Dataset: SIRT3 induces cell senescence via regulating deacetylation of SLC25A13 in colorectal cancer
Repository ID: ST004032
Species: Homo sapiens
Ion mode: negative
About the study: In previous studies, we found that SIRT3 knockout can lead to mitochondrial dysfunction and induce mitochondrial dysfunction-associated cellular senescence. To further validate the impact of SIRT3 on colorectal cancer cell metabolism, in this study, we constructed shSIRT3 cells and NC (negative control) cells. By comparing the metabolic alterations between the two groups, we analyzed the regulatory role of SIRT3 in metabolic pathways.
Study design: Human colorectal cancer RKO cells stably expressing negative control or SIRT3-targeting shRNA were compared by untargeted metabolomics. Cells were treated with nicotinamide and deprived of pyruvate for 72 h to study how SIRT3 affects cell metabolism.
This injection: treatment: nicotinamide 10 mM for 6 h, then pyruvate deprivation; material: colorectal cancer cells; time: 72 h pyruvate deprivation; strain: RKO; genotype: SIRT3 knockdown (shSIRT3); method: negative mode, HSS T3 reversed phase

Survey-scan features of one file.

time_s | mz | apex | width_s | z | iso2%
104 | 182.0303 | 3.5e5 | 11 | - | -
104 | 240.0478 | 3.4e5 | 10 | - | -
104 | 145.0124 | 2.8e5 | 16 | - | -
104 | 334.9952 | 2.8e5 | 13 | - | -
104 | 336.9745 | 2.3e5 | 7 | - | -
105 | 213.0362 | 1.1e6 | 10 | - | -
105 | 301.0902 | 1.1e6 | 9 | - | -
105 | 474.0763 | 6.2e5 | 9 | - | -
105 | 165.0274 | 5.9e5 | 10 | - | -
105 | 511.0435 | 4.2e5 | 9 | - | -
105 | 285.9421 | 4.0e5 | 11 | - | -
105 | 126.0290 | 4.0e5 | 30 | - | -
105 | 192.0215 | 3.5e5 | 7 | - | -
105 | 234.9534 | 3.1e5 | 16 | - | -
105 | 496.0583 | 2.5e5 | 12 | - | -
105 | 172.0598 | 2.3e5 | 8 | - | -
105 | 209.0651 | 2.1e5 | 15 | - | -
106 | 127.0130 | 2.0e6 | 48 | - | -
106 | 278.0537 | 1.7e6 | 11 | 1 | 27
106 | 279.0835 | 6.9e5 | 9 | - | -
106 | 249.9656 | 3.2e5 | 8 | - | -
106 | 780.1057 | 2.7e5 | 6 | - | -
106 | 401.0149 | 2.4e5 | 6 | - | -
106 | 140.0334 | 2.3e5 | 8 | - | -
106 | 242.0769 | 2.0e6 | 11 | - | -
106 | 101.0225 | 1.8e6 | 33 | - | -
106 | 218.0281 | 1.7e6 | 11 | - | -
106 | 363.0968 | 7.9e5 | 10 | - | -
106 | 164.0369 | 6.9e5 | 28 | - | -
106 | 286.0158 | 5.5e5 | 11 | - | -
106 | 300.0713 | 3.1e5 | 7 | - | -
106 | 363.9586 | 2.0e5 | 5 | - | -
106 | 301.0196 | 1.9e5 | 15 | - | -
106 | 201.1116 | 1.8e5 | 10 | - | -
107 | 288.0825 | 1.2e6 | 11 | 1 | -
107 | 424.0744 | 5.7e5 | 10 | - | -
107 | 293.9730 | 5.5e5 | 8 | - | -
107 | 143.0079 | 5.1e5 | 9 | - | -
107 | 100.0021 | 4.7e5 | 51 | - | -
107 | 145.0600 | 2.7e5 | 8 | - | -
107 | 145.0236 | 2.1e5 | 6 | - | -
107 | 292.9654 | 1.9e5 | 5 | - | -
107 | 206.0654 | 1.8e5 | 6 | - | -
107 | 448.0163 | 1.7e5 | 13 | - | -
108 | 173.0186 | 9.6e5 | 12 | - | -
108 | 413.0221 | 7.4e5 | 15 | - | -
108 | 295.9713 | 5.2e5 | 10 | - | -
108 | 345.0089 | 5.2e5 | 18 | - | -
108 | 175.0231 | 4.5e5 | 15 | - | -
108 | 412.9229 | 4.4e5 | 15 | - | -
108 | 216.0297 | 4.3e5 | 5 | - | -
108 | 357.0326 | 4.1e5 | 13 | - | -
108 | 111.0222 | 2.2e5 | 8 | - | -
108 | 390.1137 | 2.1e5 | 9 | - | -
108 | 219.0495 | 1.7e5 | 11 | - | -
109 | 380.9856 | 1.3e6 | 17 | 1 | -
109 | 311.0482 | 3.5e5 | 16 | - | -
109 | 408.0045 | 3.5e5 | 16 | - | -
109 | 293.0437 | 2.6e5 | 11 | - | -
109 | 297.9522 | 2.6e5 | 10 | - | -
109 | 78.9557 | 2.3e5 | 12 | - | -
109 | 248.1127 | 2.1e5 | 7 | - | -
109 | 414.9207 | 1.9e5 | 11 | - | -
109 | 396.9594 | 1.8e5 | 8 | - | -
109 | 344.0200 | 1.7e5 | 15 | - | -
110 | 391.0145 | 2.2e6 | 14 | 1 | -
110 | 647.0617 | 1.7e6 | 10 | 1 | -
110 | 176.0547 | 2.9e5 | 13 | - | -
110 | 412.9965 | 2.8e5 | 6 | - | -
110 | 146.9948 | 2.7e5 | 9 | - | -
110 | 84.9493 | 2.7e5 | 12 | - | -
110 | 125.0225 | 2.6e5 | 22 | - | -
110 | 112.0151 | 2.5e5 | 8 | - | -
110 | 474.0513 | 2.5e5 | 9 | - | -
110 | 207.8352 | 2.4e5 | 12 | - | -
110 | 372.0197 | 2.4e5 | 9 | - | -
110 | 674.0734 | 2.2e5 | 12 | - | -
110 | 80.7569 | 2.0e5 | 10 | - | -
110 | 348.0422 | 1.7e5 | 11 | - | -
110 | 346.1238 | 1.7e5 | 7 | - | -
111 | 421.0045 | 1.4e6 | 13 | - | -
111 | 187.0707 | 1.1e6 | 13 | - | -
111 | 422.9518 | 8.4e5 | 13 | - | -
111 | 197.8063 | 7.0e5 | 11 | - | -
111 | 373.0277 | 4.4e5 | 14 | - | -
111 | 199.8034 | 4.3e5 | 8 | - | -
111 | 134.8633 | 3.6e5 | 11 | - | -
111 | 339.0217 | 3.1e5 | 11 | - | -
111 | 205.8382 | 2.6e5 | 8 | - | -
111 | 200.0548 | 2.3e5 | 8 | - | -
111 | 258.9496 | 1.8e5 | 6 | - | -
111 | 231.8933 | 1.7e5 | 15 | - | -
112 | 245.0766 | 1.9e6 | 12 | 1 | -
112 | 291.0823 | 1.8e6 | 11 | 1 | -
112 | 281.0533 | 1.6e6 | 17 | 1 | 36
112 | 652.0916 | 1.6e6 | 13 | 1 | -
112 | 323.0114 | 6.6e5 | 13 | - | -
112 | 567.0953 | 6.4e5 | 11 | - | -
112 | 360.0512 | 6.3e5 | 19 | - | -
112 | 382.9827 | 3.8e5 | 15 | - | -
